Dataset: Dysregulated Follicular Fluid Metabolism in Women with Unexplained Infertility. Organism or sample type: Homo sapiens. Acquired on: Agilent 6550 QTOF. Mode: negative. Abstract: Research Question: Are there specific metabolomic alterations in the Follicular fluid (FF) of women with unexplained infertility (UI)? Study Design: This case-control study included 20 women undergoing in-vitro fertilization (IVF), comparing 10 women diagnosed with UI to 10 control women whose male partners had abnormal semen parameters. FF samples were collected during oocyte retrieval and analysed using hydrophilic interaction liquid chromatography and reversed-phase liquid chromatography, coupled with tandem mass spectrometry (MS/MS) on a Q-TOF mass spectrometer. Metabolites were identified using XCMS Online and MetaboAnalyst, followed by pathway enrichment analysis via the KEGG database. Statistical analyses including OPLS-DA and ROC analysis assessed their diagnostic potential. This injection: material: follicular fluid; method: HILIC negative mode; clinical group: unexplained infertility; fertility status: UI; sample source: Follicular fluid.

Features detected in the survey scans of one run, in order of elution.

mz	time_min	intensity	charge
242.9873	4.45	5.4e2	-
113.0336	4.45	5.3e2	-
176.0432	4.45	3.7e2	-
211.0334	4.46	6.9e2	-
326.9905	4.46	4.0e2	-
233.0769	4.48	5.6e2	-
228.9892	4.48	4.9e2	-
169.8990	4.52	6.7e2	-
296.9981	4.52	4.9e2	-
282.9810	4.52	4.4e2	-
115.0386	4.54	7.3e2	-
180.9733	4.54	6.6e2	-
120.8986	4.54	3.9e2	-
175.9608	4.54	3.1e2	-
130.9662	4.56	9.9e2	-
167.0171	4.56	7.1e2	-
255.2327	4.56	6.6e2	-
248.9749	4.56	6.4e2	-
232.9848	4.56	4.5e2	-
207.9313	4.57	6.0e2	-
156.8950	4.59	5.6e2	-
216.9909	4.59	4.7e2	-
122.0244	4.59	4.2e2	-
118.0507	4.59	3.9e2	-
143.8648	4.59	3.9e2	-
125.0229	4.59	3.4e2	-
144.8698	4.61	6.7e2	-
146.8660	4.61	5.1e2	-
318.9845	4.61	4.4e2	-
230.9873	4.61	3.7e2	-
178.9740	4.62	1.1e3	-
137.0242	4.62	4.3e2	-
152.9785	4.64	4.1e2	-
193.0530	4.64	3.4e2	-
232.9821	4.64	3.1e2	-
161.8429	4.66	1.0e3	-
154.9292	4.66	5.0e2	-
264.9877	4.67	4.8e2	-
248.9975	4.67	3.6e2	-
167.0214	4.71	9.8e2	-
247.0022	4.74	5.5e2	-
160.9749	4.74	3.6e2	-
129.8678	4.74	3.5e2	-
322.9925	4.74	3.4e2	-
232.9970	4.76	6.3e2	-
276.9904	4.76	3.9e2	-
171.0232	4.78	8.7e2	-
162.0192	4.78	8.0e2	-
141.8678	4.78	6.4e2	-
200.0606	4.79	5.8e2	-
314.9893	4.79	3.9e2	-
290.9902	4.79	3.4e2	-
192.9907	4.79	3.3e2	-
229.9014	4.81	8.8e2	-
160.9963	4.81	8.7e2	-
155.8675	4.81	5.5e2	-
270.9825	4.81	5.2e2	-
121.0266	4.83	5.9e2	-
341.0011	4.83	3.9e2	-
129.0374	4.84	1.0e3	-
154.8983	4.84	8.0e2	-
132.9955	4.84	6.9e2	-
263.8813	4.84	3.7e2	-
489.1109	4.84	3.6e2	-
204.9901	4.86	5.3e2	-
183.9142	4.86	4.7e2	-
220.9868	4.86	4.0e2	-
224.9954	4.86	2.7e2	-
121.0291	4.90	7.3e2	-
171.0177	4.90	6.1e2	-
280.9852	4.90	4.4e2	-
166.9231	4.95	6.5e2	-
116.9284	4.95	6.4e2	-
129.0555	4.95	4.4e2	-
228.9914	4.95	3.8e2	-
248.9730	4.97	7.6e2	-
222.8428	4.97	4.2e2	-
160.9796	4.97	3.5e2	-
181.8375	5.00	8.2e2	-
186.8728	5.00	6.6e2	-
283.2641	5.02	7.7e2	-
262.9941	5.02	3.8e2	-
122.0237	5.03	3.2e2	-
256.8227	5.05	6.3e2	-
176.0440	5.05	3.9e2	-
158.9765	5.07	1.1e3	-
119.0326	5.07	8.4e2	-
207.8364	5.10	1.1e3	-
171.0225	5.10	5.4e2	-
163.0035	5.12	6.2e2	-
161.9479	5.12	5.8e2	-
246.9995	5.12	4.7e2	-
148.9501	5.12	4.2e2	-
167.8367	5.12	3.7e2	-
263.8501	5.14	5.7e2	-
258.8198	5.14	4.3e2	-
265.8482	5.15	5.8e2	-
263.8531	5.17	6.4e2	-
191.0560	5.17	6.2e2	-
180.9730	5.19	4.7e2	-
204.9907	5.19	4.6e2	-
258.8164	5.22	4.7e2	-
489.2441	5.22	4.3e2	-
186.8726	5.22	3.9e2	-
318.9814	5.29	4.8e2	-
127.0039	5.29	4.7e2	-
178.9490	5.30	4.9e2	-
115.0397	5.30	3.8e2	-
220.9857	5.32	4.8e2	-
302.9878	5.32	4.4e2	-
176.8276	5.36	5.3e2	-
269.9158	5.38	1.1e3	-
253.8260	5.38	5.3e2	-
243.9178	5.39	4.8e2	-
237.0915	5.39	4.5e2	-
271.9135	5.39	3.9e2	-
111.0084	5.39	3.4e2	-
165.0393	5.43	7.2e2	-
166.9216	5.43	5.7e2	-
280.9856	5.43	5.3e2	-
163.0038	5.43	4.5e2	-
169.8333	5.43	4.3e2	-
241.9184	5.44	7.2e2	-
127.0393	5.46	8.4e2	-
176.8253	5.46	7.0e2	-
264.9921	5.46	4.8e2	-
113.0236	5.46	4.2e2	-
136.0339	5.49	4.4e2	-
296.9972	5.49	3.5e2	-
731.3180	5.51	5.7e2	-
322.9960	5.51	4.2e2	-
141.8674	5.51	4.0e2	-
170.9885	5.53	5.2e2	-
228.9907	5.53	5.0e2	-
144.8705	5.54	3.2e2	-
123.0065	5.54	2.9e2	-
166.9234	5.56	4.4e2	-
491.2592	5.56	3.2e2	-
128.9973	5.56	3.1e2	-
350.9881	5.56	2.6e2	-
116.9949	5.58	6.3e2	-
218.9889	5.58	5.6e2	-
265.8480	5.59	4.1e2	-
335.9305	5.61	2.9e2	-
294.0823	5.63	4.4e2	-
180.9782	5.63	3.7e2	-
183.8343	5.64	3.4e2	-
192.9884	5.68	6.5e2	-
254.9878	5.70	4.4e2	-
165.0547	5.70	3.9e2	-
731.8208	5.70	3.7e2	-
355.0030	5.70	3.5e2	-
114.9890	5.71	4.3e2	-
208.9843	5.73	3.5e2	-
253.8274	5.75	7.0e2	-
220.8426	5.75	6.7e2	-
318.9833	5.75	5.4e2	-
176.0451	5.75	5.3e2	-
146.9867	5.75	3.1e2	-
171.0196	5.76	5.2e2	-
124.8913	5.76	3.8e2	-
160.0629	5.76	2.9e2	-
242.9877	5.78	5.5e2	-
222.8427	5.80	6.2e2	-
146.9615	5.80	5.6e2	-
236.1059	5.81	3.5e2	-
204.0660	5.83	7.5e2	-
177.8443	5.83	5.7e2	-
103.0392	5.83	2.9e2	-
204.9910	5.85	5.0e2	-
280.9851	5.85	4.2e2	-
302.9904	5.85	3.8e2	-
166.9244	5.88	5.1e2	-
324.9913	5.88	3.2e2	-
217.8496	5.90	9.0e2	-
170.9875	5.90	5.3e2	-
165.8372	5.92	5.9e2	-
132.9919	5.92	5.8e2	-
116.9269	5.92	4.7e2	-
251.0914	5.92	4.1e2	-
180.9900	5.93	5.4e2	-
144.8699	5.93	3.4e2	-
146.9390	5.95	3.4e2	-
258.8193	5.97	7.6e2	-
261.8127	5.97	5.0e2	-
254.9866	5.97	4.5e2	-
167.8355	5.97	3.5e2	-
178.9777	5.98	1.0e3	-
256.8198	5.98	5.1e2	-
258.9209	5.98	3.6e2	-
447.0585	5.98	2.5e2	-
138.8598	6.00	4.8e2	-
130.0506	6.03	1.1e3	-
205.8390	6.05	1.0e3	-
163.0035	6.05	6.6e2	-
220.9845	6.05	6.5e2	-
171.0189	6.05	5.1e2	-
318.9805	6.05	3.7e2	-
141.8681	6.05	3.5e2	-
255.2334	6.08	6.9e2	-
264.9920	6.08	5.0e2	-
218.9893	6.08	4.0e2	-
123.0077	6.08	3.4e2	-
371.9078	6.08	3.3e2	-
167.0176	6.12	5.6e2	-
216.9909	6.12	5.2e2	-
125.8727	6.12	5.0e2	-
127.8692	6.12	3.5e2	-
116.9951	6.13	9.1e2	-
169.8345	6.13	4.0e2	-
373.9036	6.13	3.9e2	-
228.9925	6.13	3.6e2	-
116.0353	6.15	7.3e2	-
265.8490	6.15	6.1e2	-
261.8162	6.15	3.6e2	-
242.9869	6.17	7.3e2	-
111.0087	6.17	3.7e2	-
146.9868	6.17	3.5e2	-
266.9902	6.17	3.5e2	-
220.8447	6.18	9.0e2	-
133.0154	6.18	3.9e2	-
258.9214	6.18	3.1e2	-
132.0296	6.20	3.2e2	-
184.8755	6.23	1.1e3	-
447.0563	6.23	3.9e2	-
207.1023	6.23	3.5e2	-
231.0073	6.25	2.5e2	-
296.9974	6.29	5.0e2	-
374.9910	6.30	5.0e2	-
280.9825	6.30	3.4e2	-
218.9880	6.32	4.3e2	-
242.9858	6.34	6.8e2	-
264.9903	6.34	5.1e2	-
127.0034	6.35	5.2e2	-
111.0090	6.35	3.1e2	-
167.0220	6.37	5.0e2	-
300.9941	6.37	5.0e2	-
246.9977	6.37	4.3e2	-
221.1189	6.37	4.1e2	-
116.9285	6.37	3.7e2	-
655.2773	6.39	8.4e2	-
132.9956	6.39	5.9e2	-
318.9836	6.39	4.3e2	-
177.0192	6.40	3.2e2	-
256.9866	6.40	2.9e2	-
178.9786	6.42	7.2e2	-
153.8694	6.42	4.9e2	-
220.9842	6.42	3.9e2	-
208.9840	6.42	3.8e2	-
341.0031	6.42	3.6e2	-
263.8525	6.44	7.8e2	-
186.8731	6.44	6.8e2	-
163.0003	6.44	6.4e2	-
170.9877	6.44	5.7e2	-
248.9965	6.44	5.2e2	-
180.9782	6.44	4.1e2	-
122.0252	6.44	3.5e2	-
609.2721	6.47	9.0e2	-
146.0443	6.47	7.8e2	-
133.0129	6.47	5.0e2	-
314.9884	6.47	4.7e2	-
251.0925	6.49	7.0e2	-
194.0845	6.49	6.8e2	-
177.8438	6.49	5.2e2	-
265.8481	6.49	4.8e2	-
155.8663	6.49	3.6e2	-
175.8278	6.49	3.4e2	-
224.9962	6.49	2.9e2	-
207.1035	6.52	3.9e2	-
176.9979	6.52	3.3e2	-
171.0198	6.54	5.5e2	-
159.8604	6.54	4.4e2	-
252.9931	6.54	4.0e2	-
187.1345	6.54	3.2e2	-
161.8423	6.55	1.1e3	-
280.9853	6.55	5.6e2	-
242.1758	6.59	6.0e2	-
206.9864	6.59	3.9e2	-
204.0665	6.59	3.7e2	-
138.8599	6.59	3.3e2	-
146.0402	6.61	6.3e2	-
121.0291	6.61	5.6e2	-
358.9964	6.61	4.3e2	-
355.0002	6.61	3.9e2	-
373.9031	6.61	3.6e2	-
132.9924	6.63	4.7e2	-
228.9908	6.64	3.6e2	-
222.8411	6.68	6.8e2	-
245.0924	6.68	5.6e2	-
338.9886	6.68	3.9e2	-
155.8652	6.68	3.6e2	-
264.9929	6.71	7.5e2	-
113.0239	6.71	3.8e2	-
370.9896	6.71	3.7e2	-
158.9784	6.73	9.1e2	-
119.0283	6.73	5.7e2	-
134.8930	6.73	4.5e2	-
256.8223	6.74	7.8e2	-
132.9949	6.74	6.2e2	-
220.8439	6.78	7.4e2	-
130.9916	6.78	5.9e2	-
153.8677	6.78	4.2e2	-
137.0252	6.80	6.4e2	-
177.0204	6.80	4.7e2	-
280.9838	6.80	3.6e2	-
329.0014	6.80	3.0e2	-
282.9826	6.82	4.3e2	-
216.9909	6.83	4.2e2	-
338.9915	6.83	3.4e2	-
176.0428	6.89	4.4e2	-
186.8739	6.89	4.2e2	-
220.9841	6.90	6.0e2	-
133.0137	6.90	4.1e2	-
372.9933	6.90	3.7e2	-
324.9873	6.90	3.0e2	-
356.9983	6.92	4.0e2	-
119.0333	6.94	6.0e2	-
261.8132	6.94	5.5e2	-
177.8456	6.94	5.0e2	-
194.0820	6.95	1.1e3	-
217.8498	6.95	4.9e2	-
230.9908	6.95	3.3e2	-
116.9949	6.99	7.8e2	-
222.8421	6.99	5.3e2	-
360.9964	6.99	2.7e2	-
320.9974	7.01	4.1e2	-
245.0913	7.06	4.5e2	-
266.9835	7.06	3.9e2	-
266.9895	7.08	4.8e2	-
183.8336	7.08	3.9e2	-
178.9766	7.09	5.3e2	-
447.0545	7.09	3.6e2	-
166.9246	7.09	3.5e2	-
123.0084	7.11	5.6e2	-
132.9933	7.13	5.0e2	-
113.0235	7.13	4.2e2	-
166.9953	7.14	7.6e2	-
242.9882	7.14	5.2e2	-
274.8287	7.16	3.7e2	-
111.0092	7.16	3.0e2	-
173.0811	7.20	1.0e3	-
233.0811	7.20	6.6e2	-
167.0209	7.20	6.4e2	-
258.9219	7.20	6.3e2	-
202.8021	7.20	4.6e2	-
338.9913	7.20	4.3e2	-
249.1116	7.20	3.7e2	-
144.8703	7.20	3.6e2	-
115.0390	7.21	3.9e2	-
163.0025	7.25	7.3e2	-
255.2288	7.25	5.4e2	-
230.9871	7.25	4.9e2	-
460.9177	7.25	4.2e2	-
128.0331	7.28	4.0e2	-
193.0866	7.30	1.0e3	-
132.9987	7.30	5.2e2	-
207.1032	7.32	5.7e2	-
318.9822	7.33	4.3e2	-
209.1544	7.39	5.8e2	-
317.1001	7.39	3.2e2	-
253.1426	7.39	3.0e2	-
270.9850	7.39	2.5e2	-
165.8371	7.40	4.0e2	-
153.8694	7.40	3.6e2	-
180.9742	7.44	7.0e2	-
161.9475	7.44	3.4e2	-
128.0110	7.47	3.5e2	-
233.0817	7.51	5.1e2	-
230.9871	7.58	4.7e2	-
123.0083	7.58	3.3e2	-
114.9891	7.60	6.1e2	-
254.9873	7.60	5.1e2	-
666.9394	7.64	5.1e2	-
644.2486	7.64	2.5e2	-
515.8950	7.67	3.5e2	-
162.0182	7.69	6.7e2	-
167.0195	7.69	5.2e2	-
261.8139	7.69	4.0e2	-
373.9032	7.69	2.7e2	-
242.9874	7.70	6.6e2	-
256.8217	7.70	5.3e2	-
216.9893	7.70	5.1e2	-
152.9789	7.70	4.9e2	-
252.9906	7.70	3.0e2	-
280.9857	7.74	4.4e2	-
251.0928	7.74	4.1e2	-
351.8438	7.78	6.6e2	-
121.0294	7.78	4.5e2	-
186.8731	7.78	3.3e2	-
583.2557	7.79	6.2e2	-
460.9196	7.79	3.9e2	-
178.9914	7.79	3.6e2	-
208.9869	7.79	3.4e2	-
436.8773	7.79	2.8e2	-
333.8400	7.83	4.0e2	-
284.9329	7.83	3.8e2	-
113.9882	7.86	1.0e3	-
169.0867	7.86	6.6e2	-
786.8477	7.86	3.6e2	-
353.8416	7.88	4.6e2	-
